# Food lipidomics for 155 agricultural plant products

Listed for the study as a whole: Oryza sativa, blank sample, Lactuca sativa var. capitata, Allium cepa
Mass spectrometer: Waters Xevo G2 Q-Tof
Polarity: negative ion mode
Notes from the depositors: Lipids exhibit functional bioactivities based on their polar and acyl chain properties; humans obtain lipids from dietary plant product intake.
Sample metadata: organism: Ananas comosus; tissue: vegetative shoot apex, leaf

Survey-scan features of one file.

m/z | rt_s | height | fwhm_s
134.036 | 141 | 1.9e2 | 2
173.010 | 141 | 5.7e2 | 3
526.160 | 141 | 4.0e2 | 2
219.848 | 142 | 7.1e2 | 2
464.285 | 142 | 4.9e2 | 2
676.428 | 142 | 4.1e2 | 2
162.839 | 142 | 2.9e2 | 7
148.051 | 142 | 3.9e2 | 1
322.717 | 142 | 5.9e2 | 5
221.845 | 142 | 4.3e2 | 4
377.141 | 142 | 2.8e2 | 2
182.837 | 142 | 2.1e2 | 4
116.926 | 143 | 2.5e2 | 3
401.292 | 143 | 6.4e2 | 4
755.419 | 143 | 2.4e2 | 2
101.932 | 143 | 2.1e2 | 6
448.294 | 143 | 8.5e2 | 1
199.805 | 143 | 8.0e2 | 2
177.909 | 143 | 3.7e2 | 1
401.286 | 143 | 3.4e2 | 2
109.039 | 143 | 7.6e2 | 6
221.904 | 143 | 5.9e2 | 3
130.042 | 143 | 2.2e2 | 4
142.880 | 144 | 4.6e2 | 1
299.199 | 144 | 3.8e2 | 2
221.839 | 144 | 5.8e2 | 4
659.407 | 144 | 4.4e2 | 1
111.005 | 144 | 2.4e2 | 1
782.441 | 145 | 2.9e2 | 4
255.233 | 145 | 3.8e2 | 2
645.418 | 145 | 3.8e2 | 2
162.834 | 145 | 3.4e2 | 2
199.800 | 145 | 5.4e2 | 3
475.374 | 145 | 4.4e2 | 2
257.878 | 145 | 3.2e2 | 3
324.715 | 145 | 2.1e2 | 3
255.814 | 146 | 4.9e2 | 2
401.292 | 146 | 5.2e2 | 2
177.913 | 146 | 4.0e2 | 3
121.040 | 146 | 3.5e2 | 2
783.451 | 146 | 3.2e2 | 2
320.715 | 146 | 4.1e2 | 3
225.797 | 146 | 2.3e2 | 2
437.274 | 147 | 3.5e2 | 3
200.860 | 147 | 3.3e2 | 2
645.413 | 147 | 7.1e2 | 2
142.884 | 147 | 6.9e2 | 1
658.413 | 147 | 2.4e2 | 2
134.033 | 147 | 2.6e2 | 2
144.883 | 148 | 3.6e2 | 4
671.480 | 148 | 2.1e2 | 2
199.810 | 148 | 6.0e2 | 2
261.895 | 148 | 4.6e2 | 2
637.423 | 148 | 2.3e2 | 2
136.053 | 148 | 2.0e2 | 3
144.924 | 148 | 3.1e2 | 2
101.934 | 148 | 2.7e2 | 1
699.508 | 148 | 2.2e2 | 2
221.843 | 150 | 3.6e2 | 3
122.037 | 150 | 2.7e2 | 4
134.016 | 150 | 2.1e2 | 1
223.903 | 150 | 5.3e2 | 3
111.010 | 150 | 3.0e2 | 5
331.949 | 150 | 2.8e2 | 3
646.420 | 150 | 2.1e2 | 3
160.843 | 151 | 4.9e2 | 2
173.008 | 151 | 4.6e2 | 5
322.713 | 151 | 4.4e2 | 2
142.881 | 151 | 2.9e2 | 2
261.890 | 151 | 3.8e2 | 2
647.428 | 151 | 2.2e2 | 2
552.473 | 152 | 5.2e2 | 2
671.464 | 152 | 2.4e2 | 2
610.371 | 152 | 3.3e2 | 2
136.048 | 152 | 2.5e2 | 2
746.464 | 152 | 3.8e2 | 1
148.050 | 152 | 2.6e2 | 3
851.516 | 152 | 2.5e2 | 2
279.904 | 152 | 2.1e2 | 2
255.825 | 152 | 5.9e2 | 2
652.421 | 153 | 6.5e2 | 2
221.838 | 153 | 6.1e2 | 2
653.432 | 153 | 2.6e2 | 3
322.709 | 153 | 6.4e2 | 2
182.836 | 153 | 2.1e2 | 3
219.848 | 154 | 8.0e2 | 4
137.009 | 154 | 3.6e2 | 3
215.937 | 154 | 2.9e2 | 3
159.977 | 154 | 5.0e2 | 2
136.052 | 154 | 2.4e2 | 4
851.501 | 155 | 2.6e2 | 3
144.882 | 155 | 2.5e2 | 2
101.934 | 155 | 3.7e2 | 1
221.899 | 155 | 4.3e2 | 2
142.881 | 156 | 3.9e2 | 3
173.006 | 156 | 3.6e2 | 2
191.021 | 156 | 6.5e2 | 6
852.535 | 156 | 3.8e2 | 2
299.207 | 156 | 1.9e2 | 2
221.843 | 157 | 4.8e2 | 3
177.915 | 157 | 4.0e2 | 3
635.415 | 157 | 8.3e2 | 3
337.056 | 157 | 4.9e2 | 5
255.825 | 157 | 4.3e2 | 2
121.039 | 157 | 6.0e2 | 1
144.881 | 157 | 4.4e2 | 5
768.461 | 157 | 3.5e2 | 1
819.431 | 157 | 3.4e2 | 2
867.509 | 157 | 3.0e2 | 2
257.819 | 158 | 7.7e2 | 2
785.476 | 158 | 8.6e2 | 2
767.460 | 158 | 5.9e2 | 2
299.861 | 158 | 3.0e2 | 1
134.018 | 158 | 1.9e2 | 2
263.893 | 158 | 1.9e2 | 2
144.923 | 158 | 4.6e2 | 3
223.899 | 158 | 3.0e2 | 2
318.722 | 158 | 2.8e2 | 2
1029.671 | 158 | 2.2e2 | 3
851.523 | 159 | 4.8e2 | 2
985.644 | 159 | 3.6e2 | 2
136.051 | 159 | 4.8e2 | 2
986.636 | 159 | 4.2e2 | 2
137.010 | 159 | 3.1e2 | 2
483.309 | 159 | 3.0e2 | 1
669.454 | 159 | 2.6e2 | 3
111.008 | 159 | 5.0e2 | 2
322.713 | 159 | 3.6e2 | 2
805.518 | 159 | 6.0e2 | 3
107.024 | 159 | 6.0e2 | 1
493.345 | 160 | 5.9e2 | 3
484.318 | 160 | 2.5e2 | 2
182.831 | 160 | 2.5e2 | 2
255.821 | 160 | 4.3e2 | 4
510.334 | 160 | 6.8e2 | 2
841.482 | 160 | 3.7e2 | 3
806.519 | 160 | 3.3e2 | 1
483.312 | 160 | 5.2e2 | 1
162.838 | 160 | 3.1e2 | 5
279.908 | 160 | 2.2e2 | 3
379.161 | 161 | 4.4e2 | 2
320.720 | 161 | 4.2e2 | 1
448.335 | 161 | 3.3e2 | 3
134.035 | 161 | 2.3e2 | 3
408.160 | 161 | 3.3e2 | 3
142.878 | 161 | 3.1e2 | 3
661.413 | 161 | 2.4e2 | 2
159.977 | 161 | 4.7e2 | 2
225.798 | 161 | 2.2e2 | 3
133.040 | 161 | 3.4e2 | 2
901.611 | 162 | 2.6e2 | 2
106.042 | 162 | 2.0e2 | 3
476.335 | 162 | 2.7e2 | 2
671.465 | 162 | 2.2e2 | 2
781.468 | 162 | 6.7e2 | 2
191.022 | 162 | 4.5e2 | 3
144.885 | 162 | 2.8e2 | 2
1058.702 | 163 | 4.3e2 | 2
199.805 | 163 | 7.6e2 | 3
637.437 | 163 | 2.7e2 | 2
1058.684 | 163 | 5.8e2 | 2
849.514 | 163 | 2.9e2 | 2
227.936 | 163 | 1.9e2 | 2
1057.699 | 164 | 7.2e2 | 2
111.009 | 164 | 4.4e2 | 2
853.551 | 164 | 2.8e2 | 1
619.446 | 164 | 5.4e2 | 2
182.836 | 165 | 5.6e2 | 1
173.012 | 165 | 3.6e2 | 2
144.883 | 165 | 2.6e2 | 1
124.051 | 165 | 2.1e2 | 3
148.048 | 165 | 4.4e2 | 1
142.884 | 165 | 3.0e2 | 2
752.453 | 165 | 3.0e2 | 4
809.537 | 165 | 2.0e2 | 2
107.024 | 166 | 2.5e2 | 3
850.510 | 166 | 2.0e2 | 2
160.840 | 166 | 2.3e2 | 2
118.922 | 166 | 2.3e2 | 2
221.847 | 167 | 5.4e2 | 5
199.803 | 167 | 5.0e2 | 2
609.408 | 167 | 2.4e2 | 3
723.472 | 167 | 5.9e2 | 4
320.712 | 167 | 4.5e2 | 2
759.454 | 167 | 7.6e2 | 4
786.472 | 167 | 5.4e2 | 3
144.879 | 167 | 3.6e2 | 3
800.492 | 167 | 2.4e2 | 2
848.524 | 168 | 5.0e2 | 1
787.471 | 168 | 5.0e2 | 1
111.007 | 168 | 4.5e2 | 2
883.468 | 168 | 3.5e2 | 2
505.395 | 168 | 3.0e2 | 4
148.054 | 168 | 2.5e2 | 4
201.805 | 168 | 2.4e2 | 4
142.881 | 168 | 4.1e2 | 3
116.928 | 168 | 3.4e2 | 3
162.844 | 168 | 3.4e2 | 4
159.977 | 168 | 2.8e2 | 2
106.039 | 168 | 3.5e2 | 5
